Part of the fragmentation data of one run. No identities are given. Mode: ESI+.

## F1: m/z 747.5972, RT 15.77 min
strong (>30%): 184.072 361.272
medium (5-30%): 120.965 185.075 203.180 362.276 364.260 387.286 390.279 484.279 609.521 610.524 744.556 745.555 747.594
weak (<5%): 117.070 133.099 135.114 279.264 603.530 725.550

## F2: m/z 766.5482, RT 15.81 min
strong (>30%): 184.074
medium (5-30%): 124.999 146.981 185.076 186.075 542.488 625.511 762.597 763.598 764.547 764.588 766.553
weak (<5%): 725.559

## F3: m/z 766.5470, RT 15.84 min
strong (>30%): 184.073
medium (5-30%): 146.979 185.076 186.076 725.552 762.591 763.593 764.574 766.558
weak (<5%): 125.000 542.487 543.495 625.518 726.562

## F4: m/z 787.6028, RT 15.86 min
strong (>30%): 184.075
medium (5-30%): 185.077 783.570 784.578 787.604

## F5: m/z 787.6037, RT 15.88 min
strong (>30%): 184.075
medium (5-30%): 185.077 783.572 784.575 787.604
weak (<5%): 125.000

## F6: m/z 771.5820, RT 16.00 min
strong (>30%): 184.074
medium (5-30%): 146.981 164.004 185.079 203.183 578.511 726.542 729.466 735.583 756.534 757.563 760.585 767.573 768.487 768.579 769.518 769.565 771.589
weak (<5%): 124.999 734.552

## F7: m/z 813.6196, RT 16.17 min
strong (>30%): 184.074
medium (5-30%): 146.980 185.077 809.588 810.595 811.597 811.658 813.613

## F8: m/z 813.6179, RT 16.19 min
strong (>30%): 184.075
medium (5-30%): 185.078 809.589 810.595 811.601
weak (<5%): 146.982 811.669

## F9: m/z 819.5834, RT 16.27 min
strong (>30%): 146.980 184.073
medium (5-30%): 185.076 621.484 623.498 647.493 648.494 649.511 745.482 755.520 771.490 772.495 782.565 804.547 805.546 806.556 808.584 809.583 810.592 815.635 816.590 817.585
weak (<5%): 622.482 631.554 746.457 746.493 819.581

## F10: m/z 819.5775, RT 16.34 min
strong (>30%): 184.073
medium (5-30%): 146.980 185.073 625.524 631.549 632.567 647.497 648.509 695.459 745.489 746.466 753.547 754.528 771.494 804.560 805.554 808.577 809.592 810.600 815.708 816.591 817.590
weak (<5%): 621.485 747.473 750.508 757.506 760.580 815.619

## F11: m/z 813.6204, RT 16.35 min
strong (>30%): 184.074
medium (5-30%): 146.982 185.076 809.589 810.592 811.591 811.662
weak (<5%): 813.614

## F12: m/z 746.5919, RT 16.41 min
strong (>30%): 184.074
medium (5-30%): 146.982 185.078 361.272 390.274 732.552 733.547 744.492 744.559 746.596
weak (<5%): 95.085 484.288 728.522 742.562

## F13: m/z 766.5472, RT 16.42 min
strong (>30%): 184.073
medium (5-30%): 146.982 186.079 549.493 627.539 706.536 725.561 728.521 729.521 732.560 733.557 754.534 762.592 763.603 764.599
weak (<5%): 125.001 185.078 523.476 647.500

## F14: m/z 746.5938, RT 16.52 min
strong (>30%): 184.073
medium (5-30%): 124.999 133.101 146.981 185.079 732.553 733.549 734.553 744.561
weak (<5%): 361.269 549.496

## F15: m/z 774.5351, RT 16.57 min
strong (>30%): 184.074
medium (5-30%): 120.965 146.982 185.075 387.283 725.566 729.523 732.552 733.555 754.534 755.540 756.518 770.596 771.514 771.579 772.524 772.623 774.526
weak (<5%): 605.542 625.507 635.525 695.462 734.558

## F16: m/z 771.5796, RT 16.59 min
strong (>30%): 184.074
medium (5-30%): 146.982 185.075 549.484 627.528 628.542 728.518 732.551 733.554 754.537 755.528 768.574
weak (<5%): 706.542 756.546

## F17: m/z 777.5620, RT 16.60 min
strong (>30%): 184.073
medium (5-30%): 146.982 185.075 389.304 392.286 576.523 754.539 755.539 774.536 774.608 777.571
weak (<5%): 107.085 124.998 390.275 571.468 575.509 605.563 637.546 728.518 732.551 770.565

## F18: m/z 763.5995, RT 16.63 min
strong (>30%): 184.073 760.580
medium (5-30%): 125.000 185.076 759.572 761.586 763.599

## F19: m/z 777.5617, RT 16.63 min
strong (>30%): 184.072
medium (5-30%): 125.001 146.983 387.279 389.305 575.503 576.502 597.474 695.455 754.521 755.543 774.608 777.561
weak (<5%): 133.099 185.076 203.174 549.481 598.494 605.537 635.537 775.590

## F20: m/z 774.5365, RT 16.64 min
strong (>30%): 184.073
medium (5-30%): 125.000 146.980 185.078 195.004 387.291 390.274 571.462 732.544 733.545 734.579 754.531 755.532 771.502 771.572 772.519 772.607 774.532
weak (<5%): 549.492 566.532 728.509 756.545 770.556

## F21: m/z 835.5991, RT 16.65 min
strong (>30%): 184.073
medium (5-30%): 146.981 185.076 207.996 463.220 651.536 653.549 747.491 748.494 754.533 831.561 832.577 833.589 833.644 835.599
weak (<5%): 120.965 124.998 465.229 571.468 627.536 649.508

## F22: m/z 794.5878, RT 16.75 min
strong (>30%): 184.074 605.551
medium (5-30%): 124.997 146.981 185.076 606.549 607.552 754.534 780.559 781.555 790.611 792.584 794.591
weak (<5%): 651.532 653.545 782.563 791.550 791.594

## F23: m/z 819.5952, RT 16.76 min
strong (>30%): 184.073 754.536
medium (5-30%): 120.966 124.999 146.981 185.075 186.078 198.977 549.478 550.500 571.468 572.471 597.493 695.452 696.454 728.520 755.542 758.572 759.564 760.567 781.560 809.589 816.564 817.565 819.603
weak (<5%): 756.547 811.595 815.609

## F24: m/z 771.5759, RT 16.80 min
strong (>30%): 184.074
medium (5-30%): 146.982 185.076 627.535 754.534 758.570 759.572 760.580 767.580 768.567
weak (<5%): 575.502 732.555

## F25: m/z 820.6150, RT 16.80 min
strong (>30%): 146.982 184.073
medium (5-30%): 125.003 147.981 185.075 198.972 549.488 571.471 695.463 754.533 755.538 756.560 758.571 759.570 780.570 781.556 818.602 820.619
weak (<5%): 631.575 796.473

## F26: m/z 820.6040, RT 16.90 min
strong (>30%): 184.073
medium (5-30%): 124.999 146.981 185.077 198.975 549.492 571.466 572.478 632.571 754.528 755.539 758.564 759.560 780.542 804.565 810.571 817.542 818.604

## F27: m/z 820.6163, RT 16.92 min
strong (>30%): 184.074
medium (5-30%): 146.981 198.976 571.465 754.532 755.536 759.560 780.536 781.543 816.562 818.596 820.608
weak (<5%): 549.492 766.585 806.577 817.559

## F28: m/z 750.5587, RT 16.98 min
strong (>30%): 184.073 748.581
medium (5-30%): 124.999 146.982 185.075 549.487 605.547 746.565
weak (<5%): 186.077 571.476 606.548 695.463

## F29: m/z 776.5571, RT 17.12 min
strong (>30%): 146.981 184.073 597.484 774.603
medium (5-30%): 98.983 109.101 119.083 131.092 226.949 239.233 307.299 385.272 389.305 392.287 441.240 465.238 466.237 575.496 576.508 635.548 721.472 754.539 758.568 766.568 770.573 776.564

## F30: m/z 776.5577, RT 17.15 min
strong (>30%): 146.981 184.072 385.272 575.503 597.483 774.593 776.561
medium (5-30%): 185.075 226.952 263.238 294.313 392.294 465.225 598.479 636.546 637.544 721.482 758.563 766.564 767.589

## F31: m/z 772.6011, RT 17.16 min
strong (>30%): 184.073
medium (5-30%): 146.980 185.076 331.288 341.308 392.293 498.895 627.530 628.532 629.544 754.537 759.581 768.561 769.551 770.571
weak (<5%): 203.177 226.949 342.310 385.275 575.510 732.541 758.574 760.588 766.577

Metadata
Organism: Homo sapiens
MS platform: maXis
Extract: ethyl acetate:methanol:water 2:2:1
Clinical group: cystic fibrosis
Material: lung tissue
Study: Cystic Fibrosis Human lung tissue
